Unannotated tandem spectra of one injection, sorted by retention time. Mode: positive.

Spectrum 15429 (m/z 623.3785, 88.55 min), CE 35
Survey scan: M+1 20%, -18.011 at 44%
364.9649 [91], 413.4769 [94], 431.3480 [163], 451.3134 [158], 479.3759 [158], 509.3224 [94], 537.3788 [193], 549.4160 [123],
563.4262 [131], 605.2276 [1000]

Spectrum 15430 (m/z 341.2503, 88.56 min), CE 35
247.2018 [50], 323.2568 [1000]

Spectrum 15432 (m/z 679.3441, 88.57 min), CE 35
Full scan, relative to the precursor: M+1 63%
507.3092 [747], 520.4371 [217], 545.6677 [177], 565.7784 [159], 578.2005 [203], 581.4808 [179], 605.3853 [154], 635.5193 [235],
660.6882 [1000], 661.4929 [635]

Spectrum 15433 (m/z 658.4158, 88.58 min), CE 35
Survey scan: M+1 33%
443.2554 [150], 461.3978 [1000], 517.6243 [131], 519.4232 [134], 599.5453 [206], 600.6759 [172], 605.4826 [162], 613.9016 [198],
639.6871 [401], 640.5098 [403]

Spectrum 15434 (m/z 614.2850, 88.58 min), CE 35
277.3115 [123], 352.9911 [148], 429.3020 [116], 568.1586 [172], 569.4566 [130], 577.6042 [261], 581.4504 [151], 595.4778 [1000],
596.4564 [442], 597.5557 [128]

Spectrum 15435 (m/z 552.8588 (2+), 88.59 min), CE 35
411.3511 [1000], 463.4716 [171], 464.6559 [171], 485.2167 [158], 496.3353 [185], 507.5004 [160], 516.2406 [191], 517.5179 [152],
534.4474 [687], 535.4590 [571]

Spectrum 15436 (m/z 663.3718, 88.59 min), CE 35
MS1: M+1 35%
413.3099 [222], 491.4257 [1000], 551.3900 [49], 607.3143 [115]

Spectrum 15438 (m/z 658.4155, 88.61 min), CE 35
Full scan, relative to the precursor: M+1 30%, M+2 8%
307.3176 [229], 461.4845 [1000], 486.8469 [161], 600.0891 [309], 605.4525 [406], 626.5632 [248], 628.3868 [195], 639.7465 [950],
640.7480 [528], 641.4817 [181]

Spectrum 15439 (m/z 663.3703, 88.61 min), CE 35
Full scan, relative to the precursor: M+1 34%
413.2655 [226], 491.3346 [1000], 551.3488 [46], 607.4516 [100]

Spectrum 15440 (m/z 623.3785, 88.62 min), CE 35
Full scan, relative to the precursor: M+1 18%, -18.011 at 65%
227.0923 [141], 431.4646 [185], 451.2742 [90], 562.4268 [107], 563.4963 [116], 577.5568 [73], 587.3815 [164], 590.6630 [85],
604.8060 [437], 605.5693 [1000]

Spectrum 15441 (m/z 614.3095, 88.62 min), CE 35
357.1947 [97], 475.7023 [155], 540.3613 [93], 554.3130 [157], 555.4075 [144], 577.1833 [174], 578.7213 [169], 595.5490 [1000],
596.4429 [527], 597.4385 [144]

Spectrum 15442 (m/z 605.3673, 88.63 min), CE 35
229.1782 [197], 323.2574 [171], 341.3207 [321], 399.2541 [140], 415.1641 [272], 425.4662 [184], 433.2488 [361], 569.4265 [442],
586.5059 [257], 587.4460 [1000]

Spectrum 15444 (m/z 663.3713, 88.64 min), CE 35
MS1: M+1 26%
413.2738 [197], 491.3431 [1000], 551.3646 [43], 607.4396 [65]

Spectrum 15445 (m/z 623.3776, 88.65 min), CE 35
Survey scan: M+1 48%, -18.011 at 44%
309.1876 [123], 371.4043 [153], 431.4368 [121], 465.4373 [102], 537.4256 [165], 563.5074 [179], 569.4459 [113], 591.3460 [108],
604.4368 [159], 605.4067 [1000]

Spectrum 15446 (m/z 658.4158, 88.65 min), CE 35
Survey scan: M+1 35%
307.1866 [266], 351.3620 [230], 461.4410 [317], 462.4933 [627], 605.4583 [356], 606.5481 [221], 613.5414 [340], 623.2603 [209],
640.5113 [275], 641.4460 [1000]

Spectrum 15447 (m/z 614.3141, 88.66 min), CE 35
277.0729 [128], 309.0653 [126], 418.8472 [177], 480.2620 [123], 523.6949 [160], 529.9694 [138], 555.5530 [136], 577.3880 [183],
595.4553 [1000], 596.4490 [838]

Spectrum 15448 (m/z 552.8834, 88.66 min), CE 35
321.3339 [270], 355.0517 [236], 411.2959 [598], 451.3707 [234], 493.3574 [234], 496.3861 [262], 503.2665 [263], 507.6785 [331],
534.2230 [642], 535.4908 [1000]

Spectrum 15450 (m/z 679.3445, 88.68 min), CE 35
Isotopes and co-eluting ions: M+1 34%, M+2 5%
429.2681 [532], 497.4695 [139], 507.1984 [1000], 508.4417 [448], 566.1525 [112], 612.4984 [120], 633.3875 [198], 661.4461 [558],
662.3331 [724], 663.1913 [112]

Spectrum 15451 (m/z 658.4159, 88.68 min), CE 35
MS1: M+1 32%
461.3173 [452], 462.4142 [348], 559.7498 [235], 599.2812 [197], 605.6354 [251], 606.5651 [271], 624.0700 [202], 627.2386 [221],
641.2205 [1000], 642.3508 [176]

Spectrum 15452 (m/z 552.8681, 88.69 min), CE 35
389.4463 [355], 411.4352 [459], 492.5783 [410], 495.2901 [285], 496.4027 [397], 509.4781 [229], 516.2264 [259], 517.2313 [492],
534.3169 [732], 535.3605 [1000]

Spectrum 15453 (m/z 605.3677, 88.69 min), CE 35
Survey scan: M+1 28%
229.1614 [136], 299.1671 [108], 323.1465 [144], 341.2459 [392], 359.3704 [261], 377.3292 [112], 415.3797 [243], 433.3349 [463],
569.4384 [335], 587.4329 [1000]

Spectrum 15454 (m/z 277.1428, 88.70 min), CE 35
83.0286 [1000], 148.9846 [305], 195.0714 [186], 203.2192 [193], 221.0294 [203], 231.1343 [285], 235.2864 [484], 249.2039 [208],
258.3093 [192], 259.2713 [533]

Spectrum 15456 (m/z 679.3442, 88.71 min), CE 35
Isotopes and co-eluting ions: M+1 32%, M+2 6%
347.2618 [81], 429.2051 [167], 507.3286 [1000], 508.3527 [202], 610.6542 [90], 621.1146 [107], 622.5899 [94], 645.4619 [90],
661.5594 [323], 662.7161 [406]

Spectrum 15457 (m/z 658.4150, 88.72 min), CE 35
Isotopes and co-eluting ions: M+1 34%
457.5209 [367], 461.3784 [1000], 467.3295 [273], 599.5716 [288], 606.4963 [401], 615.4372 [281], 616.1821 [393], 631.4791 [256],
640.9205 [584], 641.5709 [975]

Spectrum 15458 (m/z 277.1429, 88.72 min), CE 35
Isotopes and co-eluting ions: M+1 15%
83.0181 [845], 163.1211 [402], 195.1469 [271], 203.2610 [259], 221.2201 [565], 231.0973 [277], 235.2099 [663], 241.2457 [234],
249.0847 [255], 259.1685 [1000]

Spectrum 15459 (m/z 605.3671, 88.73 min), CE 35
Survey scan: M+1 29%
229.1477 [202], 323.2997 [209], 341.2352 [359], 355.1766 [160], 359.2668 [307], 415.4347 [283], 433.4012 [319], 569.4487 [380],
586.8168 [175], 587.5534 [1000]

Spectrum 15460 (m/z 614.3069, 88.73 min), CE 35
311.2682 [202], 467.1017 [167], 504.7769 [164], 569.0648 [208], 570.1811 [329], 577.6890 [182], 578.6322 [258], 595.4423 [1000],
596.4941 [816], 597.2354 [259]

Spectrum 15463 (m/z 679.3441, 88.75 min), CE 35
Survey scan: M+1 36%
211.1490 [69], 279.1796 [62], 429.3367 [87], 507.3438 [1000], 508.3460 [188], 581.4838 [83], 606.0064 [65], 634.3791 [67],
661.5928 [146], 662.3868 [130]

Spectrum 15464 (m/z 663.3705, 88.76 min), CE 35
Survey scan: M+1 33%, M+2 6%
413.2590 [221], 414.2998 [55], 491.3343 [1000], 492.3405 [336], 607.3424 [58]

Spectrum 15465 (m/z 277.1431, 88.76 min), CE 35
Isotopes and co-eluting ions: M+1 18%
82.9869 [1000], 195.1215 [281], 203.1096 [158], 217.2740 [174], 221.1750 [184], 231.1657 [238], 235.2701 [499], 241.2405 [212],
249.1005 [141], 259.2331 [680]

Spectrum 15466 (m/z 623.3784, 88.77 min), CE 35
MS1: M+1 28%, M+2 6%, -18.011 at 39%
227.1945 [121], 309.2707 [196], 371.2551 [170], 433.4592 [91], 461.3901 [95], 479.3823 [152], 563.5156 [95], 569.4602 [111],
605.4368 [1000], 606.4843 [536]

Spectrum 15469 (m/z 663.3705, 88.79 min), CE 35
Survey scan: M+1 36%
413.2436 [218], 414.3224 [56], 491.3316 [1000], 492.3431 [340], 607.4119 [68]

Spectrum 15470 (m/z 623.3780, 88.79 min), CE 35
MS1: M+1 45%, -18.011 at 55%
227.1133 [207], 307.2603 [129], 309.3498 [141], 371.3025 [156], 563.3828 [117], 569.6415 [178], 587.4522 [163], 605.3923 [1000],
606.3670 [616], 607.2642 [165]

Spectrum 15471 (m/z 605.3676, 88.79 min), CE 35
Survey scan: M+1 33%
341.2548 [439], 355.1714 [229], 359.3088 [299], 415.2773 [307], 433.3600 [404], 547.5291 [481], 569.4685 [532], 570.4635 [310],
587.4509 [1000], 588.4486 [548]

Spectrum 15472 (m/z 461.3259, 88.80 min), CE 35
155.1228 [91], 215.2335 [92], 271.1983 [86], 289.3084 [77], 351.3850 [291], 363.3181 [100], 369.3760 [483], 387.3160 [109],
425.3104 [84], 443.3516 [1000]

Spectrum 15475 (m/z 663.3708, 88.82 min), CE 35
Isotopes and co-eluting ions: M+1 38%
413.2271 [230], 414.2551 [45], 491.3918 [1000], 492.3253 [284], 607.3461 [48]

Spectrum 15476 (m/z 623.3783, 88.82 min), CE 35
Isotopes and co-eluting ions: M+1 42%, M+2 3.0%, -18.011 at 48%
227.1429 [133], 309.3578 [120], 371.3148 [173], 461.3365 [109], 564.4020 [95], 565.5744 [101], 587.3970 [132], 588.3672 [115],
605.4957 [1000], 606.5018 [365]

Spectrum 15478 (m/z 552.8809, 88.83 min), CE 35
281.3253 [165], 365.1569 [171], 380.4507 [179], 479.3417 [230], 493.4586 [178], 495.7454 [274], 509.2699 [199], 517.2916 [300],
534.4540 [1000], 535.3775 [755]

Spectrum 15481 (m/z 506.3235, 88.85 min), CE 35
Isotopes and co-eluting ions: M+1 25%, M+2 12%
291.2831 [66], 334.3656 [40], 488.2221 [1000]

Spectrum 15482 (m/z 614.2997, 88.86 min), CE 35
325.3355 [192], 521.4424 [176], 543.3613 [184], 553.4084 [236], 555.3494 [147], 569.5038 [161], 577.3948 [266], 578.2872 [241],
595.4254 [1000], 596.4952 [869]

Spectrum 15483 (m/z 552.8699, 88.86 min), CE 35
381.0704 [222], 395.1910 [229], 465.2438 [254], 492.5972 [285], 496.4461 [326], 507.1158 [237], 521.0514 [461], 534.3408 [797],
535.3676 [1000], 544.6697 [249]

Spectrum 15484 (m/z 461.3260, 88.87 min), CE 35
229.2105 [104], 279.1860 [204], 297.2846 [162], 351.3236 [386], 363.3686 [100], 369.3902 [579], 387.2266 [175], 425.3872 [118],
442.8743 [199], 443.4750 [1000]

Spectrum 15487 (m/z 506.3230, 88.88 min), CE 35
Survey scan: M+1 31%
365.4360 [706], 488.2386 [1000]

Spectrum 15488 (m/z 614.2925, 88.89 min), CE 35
441.5206 [232], 479.1627 [175], 533.0694 [164], 554.5992 [177], 567.9672 [142], 569.7482 [156], 577.5250 [169], 578.5903 [152],
595.4572 [1000], 596.4453 [629]

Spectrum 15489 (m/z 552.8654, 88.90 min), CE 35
307.1125 [216], 421.8049 [209], 493.3864 [321], 494.8442 [217], 506.2755 [274], 507.4076 [245], 509.3101 [179], 519.9794 [222],
534.4506 [888], 535.4394 [1000]

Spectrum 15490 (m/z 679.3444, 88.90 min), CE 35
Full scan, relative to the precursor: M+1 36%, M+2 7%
286.0675 [68], 301.1717 [1000], 491.3964 [97], 508.2333 [92], 509.4041 [67], 549.2144 [571], 595.2789 [70], 609.2281 [52],
662.8058 [220], 663.5377 [373]

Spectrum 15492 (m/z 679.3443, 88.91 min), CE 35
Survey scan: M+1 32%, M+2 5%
429.4022 [118], 507.2794 [1000], 515.8387 [141], 616.6887 [110], 635.4384 [135], 643.2012 [114], 646.7505 [167], 650.6087 [93],
660.7062 [376], 661.5269 [296]

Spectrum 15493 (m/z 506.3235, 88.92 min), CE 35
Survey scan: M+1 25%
365.4158 [668], 445.2298 [55], 488.2487 [1000]

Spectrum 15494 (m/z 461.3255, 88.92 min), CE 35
147.0641 [91], 229.2020 [98], 279.1469 [473], 297.2492 [396], 351.3270 [250], 363.3653 [99], 369.3064 [604], 387.3839 [279],
442.7601 [183], 443.4261 [1000]

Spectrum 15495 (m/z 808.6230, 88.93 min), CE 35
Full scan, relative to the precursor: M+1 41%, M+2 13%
313.3912 [110], 419.4662 [151], 496.5169 [1000], 790.7136 [46]

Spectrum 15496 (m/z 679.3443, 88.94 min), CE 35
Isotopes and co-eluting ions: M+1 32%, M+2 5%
286.2130 [91], 301.0966 [1000], 463.2554 [67], 491.4641 [150], 508.2668 [101], 509.3926 [78], 540.4898 [81], 549.1447 [734],
662.9319 [219], 663.5499 [401]

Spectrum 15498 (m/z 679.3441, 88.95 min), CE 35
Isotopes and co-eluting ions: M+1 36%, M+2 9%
429.3149 [173], 479.4247 [80], 493.4058 [86], 499.4225 [73], 507.3466 [1000], 564.2618 [74], 647.7975 [74], 660.4455 [270],
661.5242 [492], 662.2181 [74]

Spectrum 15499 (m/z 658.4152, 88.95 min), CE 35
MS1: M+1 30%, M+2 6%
307.3605 [118], 382.2238 [96], 383.2299 [109], 443.4223 [194], 461.4143 [1000], 517.4926 [216], 570.2843 [104], 605.3988 [568],
639.4305 [250], 640.4412 [658]

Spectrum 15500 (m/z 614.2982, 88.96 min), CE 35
418.3251 [128], 421.2903 [182], 528.8699 [222], 529.5139 [137], 539.3137 [158], 553.5364 [184], 577.3746 [168], 595.4712 [848],
596.3683 [1000], 597.2845 [285]

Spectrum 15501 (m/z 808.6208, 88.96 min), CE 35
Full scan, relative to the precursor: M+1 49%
313.3618 [105], 419.3378 [129], 478.4582 [40], 496.4996 [1000]

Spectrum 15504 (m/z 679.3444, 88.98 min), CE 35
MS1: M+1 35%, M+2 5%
429.3536 [177], 492.4262 [137], 507.3557 [1000], 575.0638 [119], 621.8699 [170], 643.4216 [257], 647.2427 [139], 660.1259 [147],
660.7645 [266], 661.5742 [547]

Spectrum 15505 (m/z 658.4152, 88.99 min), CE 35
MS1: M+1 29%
229.2092 [150], 383.2769 [175], 395.3191 [141], 461.5316 [1000], 479.2479 [159], 517.4426 [253], 599.5463 [244], 605.4150 [212],
623.2112 [323], 640.2574 [792]

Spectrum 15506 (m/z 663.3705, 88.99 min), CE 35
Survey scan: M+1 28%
413.3390 [217], 491.3582 [1000]

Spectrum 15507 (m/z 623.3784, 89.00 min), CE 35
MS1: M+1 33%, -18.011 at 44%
227.1510 [221], 309.2609 [298], 371.3282 [171], 373.3113 [142], 536.5408 [140], 563.2703 [239], 569.4986 [174], 587.4334 [196],
604.8969 [707], 605.6099 [1000]

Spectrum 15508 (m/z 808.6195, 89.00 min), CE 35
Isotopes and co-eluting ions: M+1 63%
419.3956 [169], 496.4301 [1000]

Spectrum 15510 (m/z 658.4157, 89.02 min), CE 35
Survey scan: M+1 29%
461.3364 [854], 479.4905 [172], 517.7000 [340], 554.5237 [131], 599.6763 [139], 605.5383 [318], 626.4343 [104], 639.4200 [457],
640.4439 [1000], 641.3006 [201]

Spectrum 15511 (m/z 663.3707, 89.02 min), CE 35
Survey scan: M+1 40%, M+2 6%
413.2583 [210], 491.3403 [1000], 607.4343 [42]

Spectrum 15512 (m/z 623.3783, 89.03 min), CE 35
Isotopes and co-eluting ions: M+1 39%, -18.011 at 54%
227.2171 [117], 309.2784 [141], 433.1180 [91], 563.4091 [185], 569.2394 [149], 577.3930 [88], 587.4597 [257], 604.6024 [146],
605.4227 [1000], 606.2408 [88]

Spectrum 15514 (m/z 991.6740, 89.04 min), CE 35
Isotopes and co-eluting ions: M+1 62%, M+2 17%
478.4099 [371], 496.4392 [1000], 510.5180 [67], 599.3657 [48]

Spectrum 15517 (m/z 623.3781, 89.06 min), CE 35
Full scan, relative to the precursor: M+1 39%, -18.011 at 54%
227.0536 [104], 307.3542 [119], 371.2090 [123], 460.7080 [88], 475.4621 [85], 537.1020 [84], 563.3057 [250], 587.5613 [163],
604.7639 [326], 605.5340 [1000]

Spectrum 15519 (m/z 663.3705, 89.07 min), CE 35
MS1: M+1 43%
413.2642 [206], 491.3679 [1000], 607.4897 [74]

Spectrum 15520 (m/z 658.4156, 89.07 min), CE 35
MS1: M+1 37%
378.2921 [83], 409.4114 [83], 459.1695 [86], 461.4744 [198], 462.4969 [257], 517.5928 [250], 518.5276 [208], 613.4897 [129],
640.4835 [526], 641.4582 [1000]

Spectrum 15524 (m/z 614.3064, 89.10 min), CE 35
323.4005 [149], 425.4708 [119], 449.0067 [141], 450.1910 [111], 485.8730 [219], 569.4651 [208], 578.3942 [119], 579.1111 [164],
595.3990 [1000], 596.5096 [454]

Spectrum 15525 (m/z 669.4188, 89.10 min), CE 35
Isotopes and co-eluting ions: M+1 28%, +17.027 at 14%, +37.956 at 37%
331.3523 [485], 419.2520 [655], 493.4874 [405], 545.4081 [427], 557.3760 [561], 597.4164 [427], 609.1706 [659], 645.8243 [469],
650.8492 [956], 651.5661 [1000]

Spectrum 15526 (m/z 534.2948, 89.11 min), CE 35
279.3354 [40], 442.7242 [53], 475.2661 [1000], 497.3826 [52], 503.2255 [44], 515.4359 [819], 516.4450 [332]

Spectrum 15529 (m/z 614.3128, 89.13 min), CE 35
303.2269 [144], 397.4169 [198], 470.3961 [142], 553.5743 [156], 555.4323 [362], 568.4355 [156], 570.5937 [132], 578.6727 [190],
595.4626 [1000], 596.3234 [784]

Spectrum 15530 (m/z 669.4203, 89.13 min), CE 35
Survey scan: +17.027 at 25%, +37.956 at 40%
287.2727 [331], 331.1819 [753], 391.1743 [397], 419.4693 [652], 423.3167 [316], 557.4409 [901], 585.6005 [339], 609.4956 [331],
650.6048 [560], 651.5735 [1000]

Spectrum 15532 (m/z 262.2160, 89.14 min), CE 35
104.9662 [542], 122.0053 [1000]

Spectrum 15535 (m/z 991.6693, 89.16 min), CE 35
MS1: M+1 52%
478.4036 [324], 479.5465 [60], 496.3714 [1000], 497.3857 [163], 510.4381 [60], 599.3124 [77]

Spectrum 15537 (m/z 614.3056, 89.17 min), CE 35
434.9932 [178], 483.2610 [184], 521.3624 [184], 539.3775 [236], 546.2563 [204], 553.3511 [335], 567.5439 [222], 595.6114 [1000],
596.5172 [772], 597.3735 [218]

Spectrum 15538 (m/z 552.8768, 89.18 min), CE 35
335.2594 [134], 451.1356 [1000], 493.2789 [430], 495.6873 [201], 496.4350 [341], 502.0240 [152], 523.9468 [190], 525.4118 [139],
534.2211 [321], 535.3816 [738]

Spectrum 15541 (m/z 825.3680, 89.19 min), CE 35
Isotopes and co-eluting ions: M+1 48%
271.0480 [1000], 512.4778 [151], 675.2556 [60], 693.3087 [728], 806.6462 [49], 807.6711 [41]

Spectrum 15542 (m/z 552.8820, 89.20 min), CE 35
282.0002 [163], 371.2391 [238], 451.1686 [1000], 484.2941 [163], 492.3325 [169], 496.4830 [346], 516.2492 [357], 517.5571 [287],
534.3430 [802], 535.3493 [549]

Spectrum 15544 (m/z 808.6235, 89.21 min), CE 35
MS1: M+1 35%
313.3229 [104], 419.3533 [127], 496.4338 [1000], 497.5174 [266]

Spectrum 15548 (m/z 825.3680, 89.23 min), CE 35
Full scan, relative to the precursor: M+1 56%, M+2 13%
271.1552 [1000], 512.5110 [140], 675.5104 [65], 693.2602 [655]

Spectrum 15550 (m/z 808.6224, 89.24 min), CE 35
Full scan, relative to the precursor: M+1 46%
313.3576 [77], 419.3499 [169], 420.3494 [46], 496.4346 [1000], 497.4313 [344]

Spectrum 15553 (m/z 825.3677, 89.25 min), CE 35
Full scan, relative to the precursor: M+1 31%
271.0628 [1000], 512.5276 [51], 675.3538 [47], 693.3123 [674]

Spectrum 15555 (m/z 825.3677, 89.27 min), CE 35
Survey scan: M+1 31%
271.0659 [1000], 272.1535 [160], 675.4131 [47], 693.3184 [664], 694.3251 [181]

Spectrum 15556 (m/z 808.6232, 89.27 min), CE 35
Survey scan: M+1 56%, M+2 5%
313.3255 [77], 419.3359 [116], 496.4373 [1000], 497.5496 [336]

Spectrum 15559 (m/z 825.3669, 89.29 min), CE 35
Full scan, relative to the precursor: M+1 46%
271.0618 [1000], 272.0243 [140], 693.3100 [498], 694.3290 [196]

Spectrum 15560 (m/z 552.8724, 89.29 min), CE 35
371.1177 [296], 451.2708 [1000], 479.0764 [247], 495.4481 [233], 496.3975 [268], 507.4655 [269], 516.7083 [198], 517.5027 [208],
534.4681 [700], 535.4227 [815]

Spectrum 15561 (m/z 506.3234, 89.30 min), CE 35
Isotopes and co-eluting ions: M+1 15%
365.4185 [365], 392.4600 [100], 408.1562 [99], 420.0873 [72], 448.2895 [100], 476.4471 [106], 477.5835 [123], 487.4566 [108],
488.3626 [1000], 496.7690 [73]

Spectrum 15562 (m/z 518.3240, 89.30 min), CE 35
459.3140 [1000], 499.3714 [44], 500.5779 [64]

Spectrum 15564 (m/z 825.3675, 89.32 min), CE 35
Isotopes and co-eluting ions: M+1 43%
271.0620 [1000], 272.0765 [81], 675.4168 [52], 693.2949 [566], 694.2632 [153]

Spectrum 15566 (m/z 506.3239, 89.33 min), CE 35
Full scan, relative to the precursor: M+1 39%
233.9114 [90], 321.0887 [79], 365.2324 [470], 418.6878 [104], 443.3283 [91], 445.2769 [77], 447.4250 [163], 448.3992 [117],
449.5065 [111], 488.1247 [1000]

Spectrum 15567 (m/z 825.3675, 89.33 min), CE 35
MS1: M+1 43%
271.0717 [1000], 272.1665 [524], 273.0936 [63], 676.3987 [74], 693.4764 [171], 694.3703 [591], 695.3723 [201]

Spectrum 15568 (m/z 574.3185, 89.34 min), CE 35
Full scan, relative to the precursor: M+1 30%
182.0017 [68], 185.0316 [100], 203.0670 [45], 244.0923 [89], 262.0281 [1000], 313.3470 [61], 478.4309 [47], 555.5704 [150],
556.5620 [291]

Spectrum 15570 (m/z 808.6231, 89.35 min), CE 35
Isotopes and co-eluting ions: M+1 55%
313.3374 [82], 419.2621 [128], 496.4413 [1000]

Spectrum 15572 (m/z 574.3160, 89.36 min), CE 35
182.1791 [79], 184.8822 [93], 244.0439 [93], 262.0403 [1000], 313.2476 [45], 555.5737 [160], 556.4213 [265]

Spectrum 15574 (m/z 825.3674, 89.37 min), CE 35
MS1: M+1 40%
271.0753 [1000], 272.0762 [512], 273.0818 [77], 676.4334 [44], 693.3356 [96], 694.3682 [651], 695.3941 [217], 808.4357 [50]

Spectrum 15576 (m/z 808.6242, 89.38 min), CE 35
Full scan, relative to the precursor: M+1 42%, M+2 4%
313.3737 [85], 419.4038 [147], 496.4731 [1000]

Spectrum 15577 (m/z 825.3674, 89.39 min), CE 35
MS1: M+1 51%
271.0758 [1000], 272.0737 [534], 693.7753 [216], 694.4103 [686], 695.4031 [182]

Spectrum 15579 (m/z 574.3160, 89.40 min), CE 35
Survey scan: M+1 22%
181.9540 [69], 184.9470 [108], 244.1248 [94], 262.0668 [1000], 313.3884 [65], 389.3429 [42], 555.3957 [130], 556.3890 [305]

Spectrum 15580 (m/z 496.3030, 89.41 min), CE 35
184.0101 [344], 478.4744 [1000]

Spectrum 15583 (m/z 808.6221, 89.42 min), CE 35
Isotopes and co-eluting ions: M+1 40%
313.2949 [88], 419.4272 [171], 496.4326 [1000]

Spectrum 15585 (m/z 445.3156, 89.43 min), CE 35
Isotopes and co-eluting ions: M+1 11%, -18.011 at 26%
312.7260 [125], 317.2529 [103], 341.1683 [112], 396.0323 [99], 399.0788 [101], 409.4139 [247], 417.4795 [127], 426.7768 [415],
427.4644 [1000], 429.0667 [656]

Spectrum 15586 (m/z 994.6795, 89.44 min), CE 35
478.4565 [261], 479.5068 [347], 480.4464 [291], 496.3979 [876], 497.4074 [1000], 498.3691 [699], 499.4247 [159], 511.4482 [178],
600.5310 [84], 601.4860 [79]

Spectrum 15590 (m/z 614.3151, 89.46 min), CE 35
351.2104 [205], 458.7694 [182], 481.5297 [188], 523.4178 [182], 539.8519 [224], 578.3664 [190], 583.2884 [175], 595.4615 [1000],
596.4177 [750], 597.5211 [187]

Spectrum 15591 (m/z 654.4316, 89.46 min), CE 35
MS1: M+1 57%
239.1416 [137], 257.2586 [68], 313.3586 [159], 495.4664 [1000], 513.1638 [145], 610.9154 [58], 635.6796 [413], 636.6347 [248]

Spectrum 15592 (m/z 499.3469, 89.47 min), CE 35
184.0883 [253], 185.0517 [104], 186.0741 [163], 333.1627 [73], 335.1651 [75], 479.6665 [51], 480.4251 [346], 481.4885 [1000]

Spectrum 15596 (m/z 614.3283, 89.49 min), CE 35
335.4102 [140], 367.1393 [132], 525.3135 [132], 530.3961 [129], 542.6674 [131], 555.5423 [236], 569.3026 [181], 595.4850 [1000],
596.5588 [674], 597.4517 [162]

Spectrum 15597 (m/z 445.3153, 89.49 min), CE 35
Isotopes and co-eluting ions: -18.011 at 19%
244.2605 [115], 317.2993 [77], 371.0372 [77], 371.9090 [215], 389.2109 [76], 399.4804 [147], 401.1370 [81], 408.9084 [131],
427.3215 [1000], 429.2175 [333]

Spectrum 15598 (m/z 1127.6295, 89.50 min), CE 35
504.9515 [580], 565.3807 [821], 761.6276 [665], 771.9612 [486], 871.3138 [1000], 974.7571 [602], 1001.5728 [791], 1052.9073 [446],
1089.6641 [446], 1109.1892 [703]

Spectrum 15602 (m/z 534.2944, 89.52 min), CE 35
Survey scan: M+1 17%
389.3088 [42], 475.2154 [1000], 515.4186 [286], 516.4296 [228]

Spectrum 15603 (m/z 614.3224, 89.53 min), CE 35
354.8187 [135], 417.2663 [126], 443.3746 [126], 480.1476 [180], 515.6010 [222], 525.3766 [257], 555.4003 [137], 577.5022 [217],
595.1598 [654], 596.1740 [1000]

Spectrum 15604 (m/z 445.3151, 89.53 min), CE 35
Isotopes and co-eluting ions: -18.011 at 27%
244.1480 [205], 340.9975 [63], 371.2036 [89], 372.0157 [67], 389.3435 [66], 399.3442 [73], 401.3563 [70], 409.1145 [272],
427.3011 [1000], 429.2782 [277]

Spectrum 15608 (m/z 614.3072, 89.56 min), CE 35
360.1319 [161], 370.1167 [192], 387.3837 [181], 487.3992 [193], 527.4319 [207], 553.6673 [336], 567.6031 [161], 577.7267 [180],
595.4051 [792], 596.4628 [1000]

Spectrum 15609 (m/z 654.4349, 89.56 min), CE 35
239.1168 [117], 257.2450 [94], 313.3858 [185], 495.4342 [1000], 513.2711 [163], 635.6120 [408], 636.5577 [324], 637.4350 [45]

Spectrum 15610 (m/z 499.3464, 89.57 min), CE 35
184.0475 [118], 185.1145 [59], 186.1124 [159], 479.5023 [126], 480.7556 [153], 481.5534 [1000]

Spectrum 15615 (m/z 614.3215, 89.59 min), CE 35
257.1837 [186], 433.2192 [186], 457.6818 [168], 498.4344 [180], 537.8040 [179], 554.6707 [173], 585.9446 [194], 590.9153 [186],
595.5834 [852], 596.4391 [1000]

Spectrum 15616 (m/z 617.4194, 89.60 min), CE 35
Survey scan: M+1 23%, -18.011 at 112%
221.1012 [415], 305.1960 [105], 391.3311 [115], 409.3199 [102], 524.3403 [122], 525.3172 [330], 537.4990 [267], 581.5314 [276],
598.5303 [499], 599.5919 [1000]

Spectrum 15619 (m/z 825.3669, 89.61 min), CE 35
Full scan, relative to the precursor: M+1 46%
271.0926 [1000], 512.5227 [100], 675.4662 [61], 693.3114 [728]

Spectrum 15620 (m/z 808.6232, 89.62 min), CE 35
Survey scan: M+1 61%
313.2636 [90], 419.3535 [153], 496.4380 [1000], 497.5383 [285]

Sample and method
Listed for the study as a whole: Petroselinum crispum, blank sample
Acquired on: LTQ-FT (Thermo Fisher Scientific)
Sample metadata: organism: Petroselinum crispum; tissue: shoot; treatment: cultivation shelf grown; cultivar: Paramount
Study: LC-MS analysis of parsley
